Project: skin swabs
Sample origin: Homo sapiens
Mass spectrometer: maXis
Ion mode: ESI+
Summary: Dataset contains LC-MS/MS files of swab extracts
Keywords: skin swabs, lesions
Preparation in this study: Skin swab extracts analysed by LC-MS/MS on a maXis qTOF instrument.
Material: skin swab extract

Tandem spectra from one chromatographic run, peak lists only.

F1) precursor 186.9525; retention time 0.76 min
96.959, 12
100.963, 17
114.971, 17
116.966, 13
117.933, 12
118.941, 35
118.964, 14
118.980, 15
119.968, 28
127.963, 7
128.949, 11
129.950, 16
129.963, 14
131.981, 19
135.939, 11
136.981, 20
141.952, 15
141.979, 17
142.961, 21
142.988, 45
144.960, 16
144.975, 15
145.929, 61
145.953, 100
146.913, 14
146.991, 14
153.956, 18
159.967, 36
161.973, 26
162.966, 31
163.937, 57
163.968, 35
169.974, 17
180.976, 17
181.947, 80
186.954, 51

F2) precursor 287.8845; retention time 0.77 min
100.118, 16
116.065, 16
153.048, 17
159.079, 21
181.093, 18
184.056, 13
195.115, 23
196.914, 12
213.156, 9
214.068, 16
214.155, 18
222.971, 10
240.002, 15
266.929, 19
268.116, 20
272.159, 100
273.166, 10

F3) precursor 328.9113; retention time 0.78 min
103.053, 21
120.062, 22
129.102, 4
132.080, 23
156.077, 23
179.089, 24
224.150, 25
225.111, 92
228.114, 16
246.113, 11
262.096, 26
264.114, 40
292.115, 14
310.093, 12
310.137, 100
311.140, 13
312.120, 15
312.152, 14
327.070, 26

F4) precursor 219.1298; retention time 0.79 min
132.109, 11
173.040, 7
173.126, 29
173.159, 9
175.085, 19
176.115, 25
219.132, 100

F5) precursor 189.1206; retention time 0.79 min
75.052, 15
86.083, 14
102.052, 12
132.101, 64
143.114, 100
144.114, 13
170.112, 7
171.118, 16
172.039, 11
172.955, 8
189.121, 77

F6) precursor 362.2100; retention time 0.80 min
118.084, 8
132.104, 9
157.085, 55
187.138, 11
201.113, 7
213.159, 7
226.151, 8
228.086, 7
228.118, 100
229.124, 11
231.119, 7
231.251, 3
234.090, 7
243.138, 6
247.965, 6
252.154, 12
286.129, 6
332.056, 11
343.191, 8
360.180, 5
360.211, 10

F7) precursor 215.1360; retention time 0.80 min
95.096, 50
116.070, 100
151.930, 32
174.080, 31

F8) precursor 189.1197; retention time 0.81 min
86.093, 16
93.925, 10
112.987, 12
132.098, 27
143.055, 10
143.115, 70
143.913, 3
143.991, 11
144.114, 12
148.992, 15
162.000, 16
165.958, 4
171.112, 22
189.118, 100

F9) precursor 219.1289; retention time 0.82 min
87.981, 24
126.058, 33
132.099, 59
157.077, 24
176.107, 23
191.060, 27
201.124, 33
213.963, 39
217.116, 22
219.132, 100

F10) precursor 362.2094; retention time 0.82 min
157.059, 7
157.081, 13
192.078, 7
212.989, 4
215.108, 6
223.051, 5
226.048, 8
228.120, 100
228.163, 7
229.126, 11
229.157, 8
230.141, 6
249.126, 5
270.153, 1
270.867, 2
322.099, 3
344.117, 5
345.157, 7
360.238, 7

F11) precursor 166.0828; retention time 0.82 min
84.958, 11
120.080, 100
121.083, 10
123.041, 19
124.081, 8
125.984, 21
139.112, 19
143.994, 15
149.059, 18
156.075, 15
166.085, 79

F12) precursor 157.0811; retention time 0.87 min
96.959, 11
141.052, 15
157.082, 100
